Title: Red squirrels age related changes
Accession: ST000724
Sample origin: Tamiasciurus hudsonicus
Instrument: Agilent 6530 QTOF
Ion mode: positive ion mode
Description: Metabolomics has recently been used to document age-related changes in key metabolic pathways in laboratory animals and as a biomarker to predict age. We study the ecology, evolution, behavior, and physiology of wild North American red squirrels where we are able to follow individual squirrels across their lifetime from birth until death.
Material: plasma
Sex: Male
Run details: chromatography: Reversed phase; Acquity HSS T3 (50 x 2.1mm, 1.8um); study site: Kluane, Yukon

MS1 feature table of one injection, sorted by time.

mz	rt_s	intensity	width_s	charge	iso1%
460.280	1351	3.2e3	3	-	-
401.265	1351	3.1e3	2	-	-
624.387	1352	1.9e4	3	1	34
529.328	1352	1.9e4	4	2	62
337.273	1352	1.7e4	3	1	27
263.236	1352	1.6e4	3	-	-
451.791	1352	1.4e4	2	2	53
372.310	1352	1.4e4	3	-	-
197.119	1352	1.3e4	3	-	-
283.641	1352	9.2e3	3	2	25
625.388	1352	6.8e3	4	-	-
304.155	1352	6.3e3	4	-	-
411.206	1352	5.1e3	3	-	-
538.815	1352	4.8e3	2	-	-
245.226	1352	4.3e3	2	-	-
284.639	1352	4.2e3	3	-	-
461.777	1352	3.7e3	2	-	-
365.262	1352	3.6e3	4	-	-
600.338	1352	3.3e3	6	-	-
468.310	1352	1.4e4	3	1	30
256.264	1352	1.1e4	3	-	-
490.293	1352	3.8e3	3	-	-
656.389	1352	3.1e3	5	1	56
991.704	1353	5.9e3	2	-	-
608.391	1353	1.8e4	4	1	38
658.403	1353	1.6e4	4	1	41
413.767	1353	6.4e3	3	-	-
260.658	1353	3.8e3	2	-	-
415.283	1353	3.2e3	5	-	-
303.230	1353	3.2e3	2	-	-
293.663	1354	1.7e4	3	2	31
311.258	1354	1.4e4	4	1	22
654.425	1354	7.2e3	3	1	45
302.649	1354	5.4e3	3	-	-
432.769	1354	4.7e3	3	-	-
920.543	1354	3.8e3	12	1	65
725.433	1354	3.2e3	10	-	-
734.450	1354	1.8e4	7	1	43
844.526	1354	1.4e4	5	1	50
876.529	1354	1.2e4	10	1	53
648.417	1354	1.2e4	7	1	46
790.481	1354	1.2e4	7	1	52
738.439	1354	1.0e4	5	1	40
892.531	1354	9.0e3	12	1	55
558.351	1354	8.7e3	5	1	41
866.523	1354	8.5e3	6	1	49
890.535	1354	5.9e3	7	1	56
537.372	1354	5.7e3	7	-	-
778.461	1354	5.6e3	8	1	53
699.438	1354	5.6e3	5	-	-
816.497	1354	5.4e3	10	1	63
896.547	1354	5.4e3	12	1	57
916.531	1354	5.4e3	12	1	52
440.312	1354	5.2e3	3	-	-
351.253	1354	5.0e3	4	-	-
473.327	1354	4.7e3	7	-	-
800.477	1354	4.7e3	12	1	54
924.534	1354	4.4e3	13	1	62
357.241	1354	4.4e3	3	-	-
836.505	1354	3.6e3	7	-	-
942.537	1354	3.4e3	10	-	-
821.493	1354	3.3e3	4	-	-
630.374	1354	3.2e3	4	-	-
909.536	1354	3.2e3	13	-	-
852.532	1355	1.9e4	8	1	50
850.520	1355	1.9e4	9	1	48
682.414	1355	1.7e4	3	1	43
768.446	1355	1.6e4	3	1	49
732.443	1355	1.6e4	8	1	45
828.532	1355	1.6e4	14	-	-
878.540	1355	1.5e4	9	1	54
772.467	1355	1.4e4	3	1	50
868.529	1355	1.4e4	11	1	53
860.528	1355	1.3e4	9	1	52
744.444	1355	1.3e4	8	1	42
804.472	1355	1.3e4	4	-	-
647.406	1355	1.3e4	5	-	-
708.433	1355	1.2e4	3	1	53
722.451	1355	1.2e4	9	1	47
758.454	1355	1.2e4	4	1	47
884.527	1355	1.2e4	12	1	54
686.427	1355	1.2e4	4	-	-
634.404	1355	1.1e4	3	1	41
764.462	1355	1.0e4	4	1	45
788.470	1355	1.0e4	7	1	49
882.522	1355	9.6e3	9	1	55
661.425	1355	9.0e3	3	-	-
900.526	1355	9.0e3	11	1	60
794.470	1355	8.9e3	3	1	49
670.401	1355	8.7e3	4	1	35
756.444	1355	8.7e3	5	1	46
786.463	1355	7.7e3	8	1	50
742.440	1355	7.7e3	5	1	40
812.477	1355	7.5e3	4	1	51
864.545	1355	7.4e3	13	1	55
726.431	1355	7.3e3	8	1	51
818.487	1355	7.2e3	3	1	49
595.400	1355	7.1e3	2	1	43
782.464	1355	6.7e3	6	1	54
806.494	1355	6.6e3	4	1	52
842.507	1355	6.4e3	10	-	-
910.541	1355	6.4e3	12	1	55
717.438	1355	6.0e3	6	-	-
898.524	1355	6.0e3	7	1	55
831.540	1355	5.8e3	8	-	-
333.152	1355	5.5e3	4	-	-
159.093	1355	5.3e3	4	-	-
903.541	1355	4.5e3	13	-	-
906.527	1355	4.5e3	7	-	-
875.534	1355	4.4e3	11	-	-
798.465	1355	4.4e3	7	-	-
824.514	1355	4.3e3	6	1	65
838.531	1355	4.2e3	8	1	58
305.243	1355	3.7e3	6	-	-
777.468	1355	3.4e3	8	-	-
819.484	1355	3.3e3	4	-	-
907.542	1355	3.1e3	7	-	-
932.545	1355	3.1e3	14	1	59
261.221	1355	1.3e4	3	-	-
580.395	1355	1.0e4	3	1	48
754.450	1355	7.9e3	8	1	48
858.526	1355	6.7e3	7	1	50
475.336	1355	5.7e3	7	-	-
435.759	1355	4.1e3	7	2	59
420.773	1356	1.7e4	3	2	52
464.314	1356	6.1e3	3	1	35
562.338	1356	3.3e3	3	1	56
536.369	1357	1.8e4	7	-	-
552.330	1357	1.1e4	3	2	58
805.021	1357	8.7e3	2	1	48
808.028	1357	5.8e3	2	1	57
240.099	1357	5.0e3	3	-	-
291.647	1357	4.9e3	3	-	-
184.073	1357	4.2e3	3	-	-
312.160	1357	4.0e3	3	-	-
814.008	1357	3.9e3	2	-	-
289.648	1357	3.7e3	6	-	-
429.334	1357	3.7e3	3	-	-
623.397	1357	3.2e3	6	-	-
708.440	1357	9.5e3	4	-	-
998.694	1357	3.8e3	3	-	-
762.458	1358	9.9e3	9	1	50
335.255	1358	6.7e3	4	-	-
494.358	1358	6.6e3	4	1	29
399.309	1358	3.3e3	11	-	-
297.278	1358	3.2e3	3	-	-
700.424	1358	1.8e4	7	1	44
682.406	1358	1.6e4	3	-	-
415.320	1358	6.7e3	2	-	-
703.434	1358	4.5e3	14	-	-
478.326	1358	4.0e3	12	-	-
443.330	1358	3.9e3	4	-	-
753.443	1358	3.7e3	5	-	-
692.439	1359	1.9e4	4	1	41
714.429	1359	1.0e4	3	1	50
273.666	1359	8.6e3	3	-	-
360.707	1359	3.9e3	3	-	-
592.385	1359	3.9e3	4	-	-
818.505	1359	3.6e3	4	-	-
918.544	1359	3.5e3	5	-	-
922.550	1359	3.1e3	4	1	59
274.216	1359	2.1e4	3	1	19
720.441	1359	1.8e4	7	1	39
606.411	1359	1.7e4	3	1	35
353.266	1359	1.7e4	2	-	-
846.542	1359	1.5e4	9	1	50
870.543	1359	1.4e4	13	1	56
338.679	1359	1.3e4	2	-	-
862.538	1359	1.2e4	13	1	49
886.540	1359	1.0e4	12	1	53
717.423	1359	9.7e3	2	-	-
829.535	1359	8.5e3	14	-	-
902.536	1359	7.8e3	13	-	-
874.534	1359	7.3e3	11	-	-
776.469	1359	6.4e3	13	-	-
304.260	1359	6.2e3	3	-	-
858.537	1359	5.9e3	7	-	-
908.532	1359	5.9e3	12	-	-
347.665	1359	5.8e3	3	-	-
168.982	1359	5.8e3	13	-	-
775.460	1359	5.6e3	3	-	-
904.544	1359	5.5e3	11	1	53
786.473	1359	5.4e3	4	-	-
820.514	1359	5.2e3	5	1	46
784.470	1359	5.0e3	5	-	-
792.487	1359	4.6e3	5	1	56
749.464	1359	4.5e3	4	-	-
926.539	1359	4.5e3	13	-	-
836.525	1359	4.2e3	6	-	-
687.431	1359	4.1e3	2	-	-
928.545	1359	4.0e3	13	1	59
798.477	1359	4.0e3	5	1	63
366.691	1359	3.8e3	3	-	-
791.490	1359	3.6e3	4	-	-
780.468	1359	3.5e3	5	-	-
813.523	1359	3.2e3	4	-	-
944.550	1359	3.2e3	12	1	75
313.273	1359	3.2e3	5	-	-
598.378	1359	3.1e3	3	-	-
730.452	1360	1.2e4	4	-	-
736.458	1360	9.0e3	3	-	-
665.420	1360	8.7e3	6	-	-
610.400	1360	8.2e3	2	-	-
831.549	1360	7.8e3	9	-	-
812.510	1360	6.9e3	3	1	49
596.363	1360	6.9e3	2	-	-
719.441	1360	6.7e3	4	-	-
441.299	1360	6.3e3	2	-	-
890.546	1360	5.6e3	6	1	44
806.512	1360	4.6e3	4	-	-
538.382	1360	3.9e3	4	-	-
685.421	1360	3.6e3	4	-	-
600.859	1360	3.5e3	3	-	-
865.546	1360	3.4e3	3	-	-
636.587	1360	3.4e3	3	-	-
419.315	1360	3.3e3	2	-	-
379.280	1360	3.3e3	2	-	-
608.392	1360	1.3e4	4	-	-
550.381	1360	9.4e3	4	-	-
698.426	1360	4.9e3	3	-	-
574.382	1360	4.2e3	3	-	-
552.331	1361	1.7e4	6	2	66
805.024	1361	1.5e4	4	2	106
290.649	1361	1.2e4	3	-	-
311.162	1361	9.2e3	3	-	-
554.331	1361	3.7e3	4	2	47
814.516	1361	7.0e3	8	2	87
814.013	1363	6.1e3	3	-	-
544.344	1364	7.7e3	5	-	-
291.151	1364	4.3e3	2	-	-
504.308	1364	8.1e3	4	-	-
329.248	1364	5.7e3	3	-	-
305.246	1365	2.0e4	3	1	21
459.806	1365	7.1e3	3	2	55
619.301	1365	5.1e3	5	-	-
441.295	1365	4.8e3	3	-	-
423.763	1365	4.0e3	3	2	50
685.939	1365	3.0e3	3	-	-
690.438	1365	2.0e4	4	1	44
421.781	1365	1.4e4	4	2	44
339.287	1365	1.3e4	3	-	-
692.446	1365	1.3e4	5	1	67
644.393	1365	1.1e4	4	1	40
634.413	1365	8.8e3	3	1	39
335.255	1365	8.7e3	4	1	27
782.464	1365	8.4e3	4	1	46
374.325	1365	6.7e3	3	-	-
713.435	1365	6.2e3	4	-	-
685.446	1365	4.6e3	6	-	-
313.273	1365	3.4e3	3	-	-
664.613	1365	3.3e3	4	-	-
580.367	1365	3.2e3	2	1	44
281.247	1366	2.1e4	3	-	-
698.436	1366	2.1e4	3	1	42
884.537	1366	2.0e4	3	1	55
746.466	1366	2.0e4	5	1	43
711.449	1366	1.8e4	3	-	-
860.546	1366	1.7e4	3	1	44
716.442	1366	1.7e4	4	-	-
772.479	1366	1.5e4	8	1	46
636.423	1366	1.5e4	5	1	42
822.543	1366	1.4e4	4	1	49
740.445	1366	1.4e4	3	1	43
719.456	1366	1.3e4	4	-	-
882.546	1366	1.3e4	5	1	55
859.565	1366	1.1e4	8	-	-
678.448	1366	9.8e3	4	1	40
744.464	1366	9.6e3	4	1	41
714.436	1366	9.5e3	4	1	45
738.442	1366	9.5e3	3	1	43
750.472	1366	8.7e3	3	1	44
742.456	1366	8.6e3	5	1	43
863.554	1366	8.5e3	5	-	-
728.446	1366	8.3e3	4	1	46
774.489	1366	8.2e3	12	-	-
656.395	1366	7.2e3	5	1	44
800.489	1366	6.9e3	4	1	55
818.530	1366	6.8e3	4	-	-
776.487	1366	6.7e3	5	1	51
766.471	1366	6.1e3	3	1	46
654.402	1366	6.0e3	3	-	-
662.426	1366	6.0e3	3	-	-
916.557	1366	6.0e3	3	-	-
784.475	1366	5.6e3	2	-	-
263.237	1366	5.6e3	3	-	-
794.477	1366	5.2e3	3	-	-
684.427	1366	5.1e3	4	-	-
769.473	1366	4.4e3	4	-	-
556.361	1366	4.2e3	2	-	-
520.340	1366	3.9e3	9	-	-
952.561	1366	3.6e3	16	1	58
780.482	1366	3.2e3	6	-	-
826.520	1366	2.0e4	10	1	51
730.452	1366	1.8e4	4	1	41
842.526	1366	1.7e4	6	1	55
866.529	1366	1.4e4	3	1	55
722.452	1366	1.4e4	5	1	41
599.433	1366	1.3e4	3	1	49
658.410	1366	1.3e4	3	1	41
762.486	1366	1.2e4	5	1	44
720.454	1366	1.2e4	3	1	44
864.554	1366	1.1e4	8	-	-
802.499	1366	1.1e4	4	1	48
770.465	1366	1.1e4	4	1	43
335.166	1366	6.9e3	4	-	-
632.406	1366	6.3e3	3	-	-
668.439	1366	5.3e3	4	1	43
792.510	1366	4.8e3	3	-	-
362.191	1366	4.4e3	3	-	-
932.565	1366	4.3e3	17	-	-
653.448	1366	4.2e3	2	-	-
309.241	1366	3.8e3	3	-	-
376.171	1366	3.7e3	3	-	-
303.224	1366	3.2e3	3	-	-
892.560	1367	1.7e4	4	1	55
660.418	1367	1.5e4	5	1	47
820.533	1367	1.2e4	5	1	53
898.549	1367	1.1e4	4	1	54
436.769	1367	7.5e3	6	-	-
683.432	1367	6.3e3	4	-	-
938.564	1367	5.1e3	15	1	62
775.481	1367	3.8e3	5	-	-
455.315	1367	3.6e3	5	-	-
437.276	1367	3.5e3	4	-	-
756.468	1367	1.4e4	4	1	47
736.472	1367	1.2e4	6	1	47
909.557	1367	5.9e3	4	-	-
389.266	1367	5.7e3	3	-	-
946.568	1367	4.3e3	11	1	62
445.758	1367	4.2e3	8	-	-
934.556	1367	4.1e3	16	1	64
960.571	1367	3.3e3	14	1	53
793.527	1367	3.1e3	3	-	-
706.463	1368	1.9e4	6	1	44
760.473	1368	1.9e4	5	1	48
790.546	1368	9.8e3	5	-	-
638.407	1368	9.2e3	5	1	40
936.558	1368	4.5e3	17	1	67
725.457	1368	4.2e3	10	-	-
798.498	1368	4.1e3	6	1	60
876.550	1368	2.0e4	6	-	-
833.567	1368	1.7e4	6	-	-
496.342	1368	7.3e3	8	-	-
442.755	1368	4.4e3	8	-	-
435.761	1368	4.0e3	3	-	-
545.401	1369	1.1e4	3	-	-
501.377	1369	1.1e4	3	1	30
922.566	1369	9.0e3	15	1	62
633.454	1369	8.0e3	2	-	-
677.466	1369	7.0e3	2	-	-
413.327	1369	6.0e3	4	-	-
944.558	1369	5.8e3	12	1	54
721.490	1369	5.5e3	3	-	-
766.483	1369	3.5e3	5	-	-
908.573	1369	1.3e4	12	-	-
682.462	1369	1.2e4	2	-	-
84.960	1369	9.8e3	7	-	-
589.429	1369	8.9e3	3	1	42
186.981	1369	7.3e3	6	-	-
99.969	1369	7.3e3	6	-	-
687.444	1369	7.1e3	3	-	-
624.422	1369	6.5e3	3	1	43
744.477	1369	6.1e3	7	-	-
646.411	1369	4.1e3	12	-	-
684.449	1369	4.1e3	7	-	-
773.491	1369	4.1e3	6	-	-
444.756	1369	3.5e3	10	-	-
530.358	1370	5.5e3	3	1	43
463.758	1370	3.5e3	7	-	-
472.761	1370	3.2e3	13	-	-
750.488	1370	1.2e4	6	1	43
930.566	1370	8.7e3	17	1	55
488.312	1370	6.5e3	3	-	-
787.500	1370	4.2e3	6	-	-
367.717	1370	3.9e3	4	-	-
366.709	1370	3.6e3	2	-	-
819.537	1370	3.3e3	9	-	-
804.533	1371	2.1e4	9	1	45
184.986	1371	1.8e4	6	-	-
889.567	1371	1.5e4	20	-	-
825.516	1371	1.1e4	2	-	-
720.476	1371	1.0e4	12	-	-
288.671	1371	7.9e3	3	-	-
140.995	1371	7.1e3	6	-	-
101.964	1371	3.2e3	5	-	-
145.954	1371	8.3e3	7	-	-
764.500	1371	4.9e3	5	-	-
478.330	1371	3.3e3	16	-	-
430.769	1372	6.6e3	6	-	-
464.763	1372	3.5e3	19	-	-
910.549	1372	1.6e4	17	1	56
608.428	1372	1.4e4	3	1	36
697.429	1372	9.5e3	6	-	-
942.561	1372	4.2e3	14	1	63
784.501	1372	3.7e3	7	-	-
439.758	1372	3.7e3	6	2	59
672.445	1372	3.1e3	4	-	-
892.574	1373	2.0e4	14	1	47
928.557	1373	1.7e4	16	-	-
839.572	1373	1.4e4	5	-	-
